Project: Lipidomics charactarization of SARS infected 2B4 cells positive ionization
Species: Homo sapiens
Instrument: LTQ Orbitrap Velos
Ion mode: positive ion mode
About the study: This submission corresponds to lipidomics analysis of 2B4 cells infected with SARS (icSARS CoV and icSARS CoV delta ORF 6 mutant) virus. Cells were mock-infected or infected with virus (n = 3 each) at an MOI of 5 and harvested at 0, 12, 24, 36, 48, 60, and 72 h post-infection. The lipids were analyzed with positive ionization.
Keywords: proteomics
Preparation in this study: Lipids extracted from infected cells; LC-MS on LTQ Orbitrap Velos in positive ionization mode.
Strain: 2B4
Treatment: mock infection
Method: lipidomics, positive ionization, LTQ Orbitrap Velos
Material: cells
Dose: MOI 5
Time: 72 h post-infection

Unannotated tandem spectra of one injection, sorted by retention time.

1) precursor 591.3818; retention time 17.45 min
208.0776   97 | 239.1060   195 | 252.1141   106 | 264.1346   66 | 266.1534   61 | 283.1291   91 | 292.1513   70 | 296.1620   526
334.1181   164 | 339.2343   90 | 380.2613   98 | 383.2730   182 | 396.2837   86 | 397.2672   67 | 410.2668   97 | 427.2863   505
440.3221   1000 | 443.2631   152 | 456.3381   73 | 457.2802   142 | 471.2675   74 | 484.3748   110 | 485.3498   281 | 500.3487   175
515.3464   478 | 528.3550   234 | 573.3400   111 | 574.3894   632

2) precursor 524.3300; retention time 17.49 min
125.0275   14 | 184.0228   1000 | 184.9864   140 | 186.0302   48 | 233.1545   14 | 481.2032   17 | 504.4035   10 | 505.3657   234
506.3792   283 | 507.3562   16

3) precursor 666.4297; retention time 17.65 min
184.0018   1000 | 283.1610   11 | 481.3913   12 | 496.3170   18 | 509.2276   23 | 542.3985   16 | 543.4098   28 | 544.4746   15
546.3419   16 | 552.1820   35 | 553.3383   12 | 554.3801   15 | 565.4679   12 | 566.4109   28 | 595.3402   28 | 596.4742   78
609.4240   34 | 610.3735   111 | 631.3264   10 | 636.5093   13 | 648.4536   106 | 649.3917   111 | 657.2725   11 | 658.0195   13

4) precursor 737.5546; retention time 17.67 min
252.1743   147 | 263.1776   305 | 283.2275   113 | 296.1553   339 | 340.2780   218 | 354.1852   123 | 410.3270   126 | 428.2851   150
441.3800   177 | 454.3362   252 | 485.3586   229 | 498.3885   415 | 529.4003   189 | 573.5239   118 | 586.4719   575 | 602.6733   155
603.5321   134 | 630.5199   119 | 639.4772   116 | 646.4987   403 | 667.2213   125 | 677.4940   140 | 681.4095   115 | 701.5028   140
707.5170   121 | 719.3944   523 | 720.4733   1000 | 728.4863   152

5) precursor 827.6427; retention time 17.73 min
104.1066   316 | 134.8759   56 | 138.8581   58 | 178.0182   60 | 184.0723   1000 | 293.1612   60 | 339.2836   63 | 496.3359   216
498.3425   76 | 563.2468   55 | 628.0276   87 | 679.3345   67 | 698.9335   55

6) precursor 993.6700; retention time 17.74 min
104.1065   767 | 105.1097   145 | 184.0724   1000 | 185.0762   187 | 186.0771   64 | 258.1084   24 | 313.2714   10 | 478.3268   100
479.3305   126 | 480.3326   82 | 496.3372   358 | 497.3403   510 | 498.3424   344

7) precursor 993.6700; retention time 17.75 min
478.3149   111 | 479.3425   155 | 480.3272   100 | 496.3485   692 | 497.3512   1000 | 498.3481   680 | 510.3865   38 | 511.3416   68
512.4118   53 | 599.4368   166 | 600.4621   334 | 601.4517   297 | 934.6445   23 | 975.7783   19

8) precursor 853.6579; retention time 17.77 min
184.1210   21 | 285.0834   126 | 325.1169   111 | 327.2769   32 | 459.1996   49 | 475.2480   20 | 504.4288   32 | 518.4327   53
519.3968   61 | 522.3740   1000 | 523.4076   52 | 524.4383   76 | 553.3224   43 | 567.3465   32 | 569.2981   896 | 570.2886   131
591.3666   17 | 609.3350   806 | 610.4166   125 | 654.5956   35 | 741.4620   41 | 793.5698   691 | 794.7226   40 | 817.6022   18
818.5630   30 | 835.4596   71 | 836.5641   422 | 837.6090   86

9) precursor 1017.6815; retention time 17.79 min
104.1065   174 | 184.0725   1000 | 258.1072   10 | 478.3264   55 | 496.3373   172 | 504.3423   17 | 522.3518   41

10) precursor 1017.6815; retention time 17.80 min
478.3254   163 | 496.3370   950 | 504.3635   109 | 510.3651   77 | 522.3577   1000 | 523.2261   14 | 536.3781   58 | 625.4726   389
679.4202   63 | 958.7361   27

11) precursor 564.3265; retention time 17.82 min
150.9480   141 | 165.0394   35 | 194.9874   19 | 209.0574   87 | 239.0016   28 | 247.1618   12 | 253.0871   17 | 283.0665   102
291.2032   58 | 297.0803   21 | 327.0736   38 | 335.2358   52 | 421.1204   1000 | 421.7230   41 | 547.2673   263

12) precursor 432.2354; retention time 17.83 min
129.0476   41 | 145.0052   29 | 165.1375   32 | 288.3024   44 | 289.2253   25 | 299.3444   31 | 316.3209   53 | 317.2932   50
318.2687   30 | 320.9626   77 | 321.9768   24 | 323.0194   55 | 344.1032   35 | 345.2067   46 | 358.2125   27 | 361.2870   137
362.3014   32 | 372.3352   27 | 375.1973   38 | 376.2527   69 | 377.1894   28 | 386.3215   39 | 396.3214   33 | 397.3084   48
413.4248   107 | 414.3103   327 | 415.2269   1000 | 416.0479   144

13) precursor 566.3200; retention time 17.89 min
109.0225   35 | 121.0642   273 | 122.0675   16 | 133.0854   29 | 147.0797   53 | 149.0953   13 | 151.0148   128 | 152.0182   43
153.0119   1000 | 153.0460   27 | 163.1111   11 | 165.0902   232 | 166.0933   15 | 197.0378   48 | 209.1161   107 | 247.2043   155
248.2067   11 | 285.0899   27 | 291.2307   165 | 292.2339   11 | 293.2348   12 | 423.1603   13

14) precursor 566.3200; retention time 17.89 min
150.9777   17 | 152.9477   123 | 165.0352   35 | 196.9876   15 | 209.0556   73 | 241.0125   23 | 247.1550   11 | 253.0937   17
284.1895   10 | 285.0592   91 | 291.2004   52 | 297.1346   20 | 329.1800   32 | 335.2254   49 | 421.1597   15 | 422.1784   67
423.1637   1000 | 548.3239   22 | 549.3181   267

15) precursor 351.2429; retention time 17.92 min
233.1497   26 | 239.1186   41 | 245.1498   101 | 269.1262   22 | 281.1265   83 | 295.0640   6 | 295.1810   443 | 315.2277   370
333.2199   8 | 351.2426   1000

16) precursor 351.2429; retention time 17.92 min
226.1564   12 | 239.0413   26 | 245.1508   19 | 259.2911   12 | 277.1696   11 | 281.1030   133 | 291.1256   15 | 293.2506   11
295.1576   1000 | 305.2181   16 | 307.2845   15 | 309.1997   15 | 315.1881   867 | 316.1019   15 | 323.2253   26 | 333.2075   263
334.3158   26

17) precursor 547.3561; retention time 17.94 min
252.1383   58 | 264.1390   54 | 290.1683   94 | 292.1751   60 | 308.2119   44 | 339.1870   117 | 352.2161   104 | 353.2755   75
357.2282   43 | 366.2617   132 | 371.2666   85 | 378.2133   279 | 383.2452   307 | 396.2933   435 | 399.2351   140 | 411.3067   47
412.3233   47 | 413.2618   170 | 424.3091   200 | 427.2599   108 | 440.3666   88 | 441.3358   775 | 455.3068   47 | 456.3385   92
471.3352   1000 | 484.3285   352 | 529.3669   77 | 530.3693   439

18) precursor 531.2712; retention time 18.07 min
117.0291   34 | 119.0484   106 | 132.9959   93 | 161.0374   27 | 209.0555   36 | 217.0620   17 | 235.0923   206 | 237.1048   24
243.0370   96 | 247.1012   23 | 249.0773   17 | 261.0621   41 | 279.0753   55 | 291.1750   48 | 307.0654   207 | 335.2462   42
373.1501   129 | 374.1655   27 | 387.1848   277 | 388.2042   70 | 389.2913   1000 | 390.2607   662 | 390.8866   23 | 397.1670   154
411.1589   298 | 512.3211   118 | 513.3398   485 | 514.3209   138

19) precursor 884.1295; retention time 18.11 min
339.9745   137 | 482.0791   16 | 510.1093   1000 | 528.0599   92 | 865.6555   11 | 867.0493   111

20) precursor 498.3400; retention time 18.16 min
104.1065   393 | 105.1096   142 | 108.9199   15 | 167.9785   56 | 183.0637   21 | 184.0723   1000 | 185.0760   395 | 186.0768   280
193.1201   24 | 211.1315   28 | 212.2673   13 | 239.1284   29 | 250.1061   13 | 264.0617   15 | 270.2774   19 | 288.2885   24
363.2039   27 | 381.0857   17 | 381.2106   35 | 382.2178   40 | 409.2449   60 | 437.2004   230 | 441.2143   128 | 442.2176   251
452.2955   235 | 460.2245   14 | 480.3306   85

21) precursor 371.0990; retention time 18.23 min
91.0571   81 | 149.0443   16 | 266.9973   31 | 268.9773   50 | 281.0500   25 | 285.0083   721 | 287.1628   301 | 299.0603   35
315.1576   1000 | 325.2130   19 | 339.0358   13 | 353.2468   12 | 355.0680   284

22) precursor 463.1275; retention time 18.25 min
133.1750   85 | 140.9944   151 | 155.0089   144 | 184.0729   218 | 197.0204   495 | 279.1548   145 | 290.2813   147 | 291.2810   107
308.2938   220 | 315.2286   115 | 329.2484   110 | 333.2382   187 | 347.2163   110 | 349.2357   110 | 351.2020   335 | 353.2001   254
363.1679   175 | 375.2840   245 | 389.1782   1000 | 392.2122   83 | 399.2202   93 | 406.2201   215 | 407.2289   123 | 417.3300   435
427.2846   96 | 427.3177   135 | 431.3105   209 | 435.3240   270

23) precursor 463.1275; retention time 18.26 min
196.9883   353 | 308.3100   52 | 309.3477   69 | 347.2003   53 | 351.3015   53 | 360.3025   55 | 361.3253   55 | 363.2592   79
372.2885   62 | 375.3387   74 | 381.2368   109 | 389.1718   932 | 393.2809   97 | 403.3286   75 | 406.2514   126 | 407.2345   712
416.3366   62 | 417.2844   290 | 419.2358   103 | 420.2398   300 | 425.3081   85 | 427.2749   244 | 431.3389   380 | 433.2732   78
435.3030   441 | 444.3933   221 | 445.3068   1000 | 446.2821   189

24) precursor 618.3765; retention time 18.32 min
235.1494   55 | 279.1274   51 | 291.2598   41 | 335.2646   65 | 349.2748   54 | 364.2721   52 | 382.2853   45 | 397.1495   42
433.2764   58 | 447.2239   43 | 461.3093   46 | 475.3575   75 | 477.2588   50 | 492.3394   47 | 529.4585   42 | 531.2547   369
536.4445   52 | 545.4810   42 | 559.2662   41 | 562.2765   41 | 573.5051   58 | 575.4760   68 | 582.3870   46 | 583.3331   158
588.4509   44 | 600.2969   399 | 601.3832   1000 | 618.3719   229

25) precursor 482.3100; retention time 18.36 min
283.1285   33 | 297.0800   11 | 328.3222   17 | 339.2834   232 | 340.2914   183 | 341.2832   1000 | 342.3277   10 | 425.2849   21
426.2662   84 | 446.3255   10 | 463.4680   16 | 464.3155   218 | 465.3673   307

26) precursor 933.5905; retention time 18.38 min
283.0901   19 | 313.3124   47 | 339.2678   532 | 436.3223   151 | 454.3063   533 | 455.3050   15 | 462.3483   31 | 480.2839   1000
559.4525   24 | 575.4382   18 | 665.2935   94 | 666.3636   44 | 673.5923   180 | 761.8472   16 | 775.8971   24 | 799.4318   355
800.5717   68 | 846.5847   23 | 851.4792   16 | 871.5112   16 | 873.8313   15 | 889.6745   25 | 892.4118   73 | 897.5704   49
898.5059   23 | 903.4532   16 | 915.5363   144 | 916.5704   15

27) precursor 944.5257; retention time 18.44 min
317.2712   113 | 493.3203   239 | 549.3651   238 | 569.3019   102 | 601.0239   191 | 606.3929   100 | 667.3179   104 | 673.2094   89
683.7339   138 | 684.5230   218 | 703.3644   611 | 741.7112   112 | 767.7349   88 | 793.6013   574 | 808.7711   112 | 816.3550   130
831.3510   90 | 833.5813   588 | 840.3859   91 | 856.4946   108 | 858.0899   228 | 859.3348   191 | 880.5392   92 | 882.7046   220
884.5151   105 | 888.3566   87 | 926.1826   857 | 927.3747   1000

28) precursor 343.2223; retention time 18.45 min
201.1756   26 | 231.0419   46 | 233.0805   72 | 241.2250   23 | 245.1405   52 | 247.1586   28 | 257.2820   25 | 259.1061   57
261.2436   27 | 269.1809   106 | 273.0945   50 | 283.1986   88 | 285.2390   38 | 286.2318   66 | 287.1242   481 | 297.1692   93
299.3130   82 | 301.1822   99 | 307.2488   155 | 311.2478   65 | 313.0984   62 | 315.2173   705 | 316.1439   49 | 324.3469   53
325.2001   1000 | 326.2255   76 | 327.0288   167 | 328.1734   34

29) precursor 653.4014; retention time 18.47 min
184.0518   203 | 233.1549   65 | 259.0752   272 | 283.0584   63 | 291.1567   67 | 335.0531   576 | 341.2572   100 | 369.2631   65
377.1758   271 | 391.1107   939 | 468.4424   112 | 493.3404   297 | 510.2798   68 | 522.2705   78 | 529.4248   248 | 530.4023   151
541.2777   185 | 593.4230   56 | 597.3116   1000 | 607.4619   60 | 617.3771   73 | 618.3267   87 | 623.5113   114 | 634.8090   277
635.4489   939 | 636.3613   483 | 637.3231   62 | 638.8151   67

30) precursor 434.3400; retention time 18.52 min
98.9836   11 | 104.1067   10 | 124.9992   766 | 184.0724   694 | 233.1499   8 | 263.1602   26 | 333.2379   193 | 334.2409   56
363.2484   24 | 403.3138   11 | 415.3167   10 | 434.3363   1000

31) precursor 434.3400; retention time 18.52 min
124.9705   388 | 184.0339   913 | 242.2221   97 | 271.2689   81 | 322.9741   101 | 333.2210   1000 | 334.2241   370 | 336.1336   86
345.2210   128 | 346.2077   87 | 351.3040   41 | 363.2408   714 | 364.2321   316 | 374.3477   51 | 377.2113   58 | 378.2481   131
388.2733   72 | 390.2841   52 | 398.4227   62 | 399.2130   63 | 402.2061   183 | 403.2828   94 | 404.3954   96 | 415.3335   298
416.2965   627 | 417.2448   296 | 418.0333   81 | 425.4577   422

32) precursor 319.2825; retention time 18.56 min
85.0931   14 | 89.0890   158 | 106.0419   31 | 107.1142   39 | 108.0462   17 | 133.0625   185 | 151.0712   1000 | 169.1959   13
207.0760   12 | 221.1276   38 | 235.1700   11 | 245.2630   12 | 249.1177   112 | 257.2274   207 | 263.1313   32 | 273.2303   21
275.2274   13 | 277.2402   11 | 283.1334   17 | 291.2511   25 | 301.1852   210

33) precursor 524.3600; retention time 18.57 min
152.9872   11 | 184.0535   399 | 185.0373   114 | 186.0229   42 | 284.0913   17 | 339.3466   36 | 379.1815   33 | 380.1673   64
381.1341   47 | 451.4040   15 | 463.2439   84 | 464.3008   16 | 468.3372   14 | 481.2610   63 | 504.3894   34 | 505.3839   1000
506.3820   974 | 507.3552   71 | 515.9002   11 | 524.3563   59

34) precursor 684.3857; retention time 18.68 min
183.9749   36 | 270.2415   10 | 281.1924   10 | 339.3349   16 | 341.0091   25 | 355.0421   42 | 419.1908   73 | 429.1047   180
475.3348   14 | 493.3176   40 | 543.4953   14 | 573.3533   244 | 595.9662   12 | 628.4545   18 | 648.5393   16 | 649.4810   14
654.4293   31 | 665.7455   17 | 666.6299   176 | 667.4092   1000 | 668.4064   15

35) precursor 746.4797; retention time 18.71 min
184.0015   521 | 184.9376   18 | 291.1962   16 | 335.2856   15 | 451.3683   17 | 491.3751   17 | 527.3337   13 | 543.3746   33
559.4547   16 | 561.2458   72 | 583.4393   14 | 599.3424   579 | 603.4579   14 | 604.6408   13 | 605.5677   756 | 606.4249   17
617.3011   1000 | 639.5110   13 | 655.4097   618 | 672.2679   18 | 673.3561   404 | 678.4617   26 | 685.4512   28 | 703.5156   47
711.4408   631 | 728.3102   113 | 729.4418   219 | 730.9216   34

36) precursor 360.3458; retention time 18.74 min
101.0291   18 | 104.0709   15 | 122.0690   69 | 132.0643   84 | 150.0645   41 | 174.1404   10 | 178.1432   21 | 255.2106   222
270.3096   30 | 286.1852   18 | 298.3042   279 | 299.2683   22 | 300.3596   20 | 303.3149   13 | 304.2599   1000 | 305.1125   45
314.2242   30 | 315.2398   22 | 316.3238   27 | 318.3201   13 | 324.2441   58 | 325.1623   21 | 328.1992   67 | 332.3293   23
342.2722   316 | 343.1725   99 | 360.3481   884

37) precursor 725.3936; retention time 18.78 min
333.3416   229 | 340.0596   202 | 351.3400   1000 | 361.3361   72 | 362.3629   100 | 364.2842   328 | 365.2802   300 | 584.5251   38
589.2272   29 | 602.1168   26 | 605.6309   41 | 627.6182   269 | 642.8804   26 | 655.4775   39 | 665.4708   50 | 666.5104   163
669.3789   71 | 681.4907   36 | 682.6732   45 | 689.5339   43 | 690.5355   65 | 693.5360   22 | 695.6667   33 | 706.5057   30
707.6721   515 | 708.4359   619 | 713.8160   27 | 716.7044   42

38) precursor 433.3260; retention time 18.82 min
320.9404   15 | 333.2319   1000 | 334.3724   12 | 345.2308   42 | 363.2427   672 | 377.1993   27 | 401.1989   20 | 403.3166   153
415.3135   227 | 416.2434   20

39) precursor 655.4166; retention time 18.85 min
183.9766   73 | 185.0474   14 | 219.1514   13 | 259.1045   163 | 267.1558   12 | 298.2435   79 | 323.2338   16 | 324.3032   15
341.2861   28 | 377.1924   21 | 519.2949   51 | 525.2394   14 | 543.2967   28 | 581.3760   114 | 585.4190   13 | 597.0531   23
598.3296   13 | 599.3392   396 | 600.3148   12 | 609.3850   17 | 612.8293   14 | 619.3185   12 | 620.3409   19 | 625.3580   45
637.3785   1000 | 638.1276   210 | 639.0507   15 | 645.7576   12

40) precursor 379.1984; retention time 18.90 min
177.0577   13 | 195.0472   30 | 196.0403   18 | 219.1989   39 | 260.1738   13 | 267.1532   24 | 277.2704   13 | 279.2946   18
281.2238   17 | 295.2907   14 | 305.3323   19 | 309.2944   18 | 319.1731   39 | 322.1675   12 | 323.1617   1000 | 333.2907   53
337.2791   26 | 343.2071   345 | 344.2036   55 | 345.1910   19 | 346.2051   123 | 347.1867   392 | 349.2823   13 | 351.2417   136
352.3101   12 | 360.3560   48 | 361.2459   362 | 362.2267   39

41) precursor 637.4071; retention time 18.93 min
188.0309   31 | 203.0651   95 | 219.1409   13 | 259.1338   1000 | 260.1438   45 | 379.2196   24 | 419.2414   14 | 581.3581   176
582.3801   11

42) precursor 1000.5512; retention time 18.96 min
265.1486   46 | 325.2120   22 | 327.1989   50 | 340.0456   15 | 457.2055   112 | 475.2603   193 | 513.1737   13 | 549.3116   1000
569.3582   107 | 609.3157   22 | 658.7102   28 | 676.7648   13 | 740.8176   52 | 741.4944   385 | 759.4291   584 | 792.3348   17
793.4696   92 | 796.9564   16 | 833.4749   425 | 859.8145   16 | 924.8253   13 | 944.5271   22 | 954.5215   20 | 956.5193   22
963.7603   18 | 965.5120   278 | 982.7241   117 | 983.6673   25

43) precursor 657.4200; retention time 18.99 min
259.1443   35 | 260.1767   37 | 261.1829   21 | 298.2690   33 | 299.1956   61 | 317.2341   19 | 341.3106   80 | 349.3497   19
525.4636   20 | 537.4095   25 | 540.5003   21 | 583.3745   60 | 596.6732   25 | 597.4495   101 | 598.6682   27 | 599.3780   28
600.4338   31 | 601.3350   162 | 602.4725   25 | 611.4677   77 | 621.3277   48 | 622.4362   43 | 623.3528   22 | 627.3912   108
639.3140   1000 | 640.2290   357 | 641.3127   24 | 648.6721   35

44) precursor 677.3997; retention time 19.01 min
184.0351   47 | 377.2101   65 | 399.2508   33 | 617.4611   847 | 621.4282   41 | 647.4822   42 | 659.4288   111 | 660.4630   1000

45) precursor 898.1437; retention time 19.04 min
339.9588   116 | 496.0989   16 | 524.1036   1000 | 524.9611   14 | 542.0913   114 | 837.5559   16 | 880.9782   110 | 881.6154   10

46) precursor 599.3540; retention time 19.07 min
184.0802   46 | 259.1762   334 | 269.1899   36 | 313.2277   500 | 319.2892   34 | 339.3074   121 | 367.2500   36 | 377.2234   50
393.2179   46 | 416.0099   44 | 431.3515   31 | 470.3853   51 | 480.3992   33 | 487.2912   53 | 525.3234   39 | 526.2493   36
529.0679   47 | 539.3080   78 | 541.2565   35 | 543.2908   234 | 553.1495   63 | 554.5566   40 | 563.4480   89 | 564.4003   35
569.2776   41 | 581.3231   1000 | 582.1958   913 | 590.6454   125

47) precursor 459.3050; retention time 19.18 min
199.0897   28 | 205.0694   22 | 219.0921   38 | 233.1051   29 | 237.1210   22 | 264.1302   69 | 278.1749   19 | 288.2878   23
290.0513   280 | 292.1591   45 | 298.2625   30 | 308.1879   57 | 311.1391   300 | 316.1240   19 | 325.1815   362 | 336.2240   35
339.2019   245 | 353.2283   102 | 366.2449   345 | 367.2052   69 | 382.1649   23 | 383.2736   1000 | 396.2527   685 | 403.1904   429
413.2899   71 | 423.2316   21 | 441.3216   143 | 442.2913   440

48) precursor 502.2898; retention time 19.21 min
104.0699   19 | 297.0987   212 | 304.2497   16 | 349.2491   46 | 350.2585   14 | 353.1136   44 | 354.2542   12 | 359.2473   15
361.2370   362 | 369.1711   17 | 370.1978   14 | 431.3344   404 | 432.3406   122 | 441.2139   156 | 443.2317   478 | 444.1284   10
446.2233   27 | 459.2432   200 | 483.3617   14 | 484.3062   123 | 485.3389   1000

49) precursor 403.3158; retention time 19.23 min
143.0941   19 | 233.1850   12 | 251.1215   317 | 293.2811   13 | 303.2040   106 | 311.2187   43 | 315.2101   318 | 321.2791   46
329.1913   23 | 333.2238   1000 | 343.1901   46 | 347.1760   141 | 357.3286   15 | 367.1853   23 | 373.3183   16 | 375.2859   11
385.2512   149 | 386.2424   11 | 403.3132   121

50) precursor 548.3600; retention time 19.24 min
104.1066   344 | 119.0850   27 | 120.9653   21 | 124.9999   12 | 133.0851   22 | 159.0642   43 | 164.0073   12 | 165.0904   15
181.0487   11 | 184.0724   1000 | 193.1569   20 | 199.0596   28 | 207.9968   30 | 209.1159   13 | 258.1095   14 | 292.2997   13
341.3016   35 | 363.2831   12 | 385.2719   13 | 390.2744   18 | 407.2528   16 | 443.2494   27 | 461.2603   106 | 471.2861   10
477.3911   12 | 478.3913   42 | 505.2300   19 | 530.3586   71

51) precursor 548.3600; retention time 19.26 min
184.0101   320 | 207.9637   18 | 265.1848   19 | 293.1535   27 | 303.1740   21 | 364.2666   59 | 373.2582   24 | 390.2468   219
403.3192   26 | 407.2722   39 | 411.2435   47 | 429.2911   118 | 443.2617   120 | 457.2059   43 | 461.1677   143 | 472.4655   18
475.1961   180 | 478.4077   79 | 485.2693   341 | 492.3669   50 | 505.2710   90 | 512.2895   34 | 513.3281   159 | 530.3714   1000
531.3428   907 | 531.9954   47 | 539.3607   25 | 540.0325   39
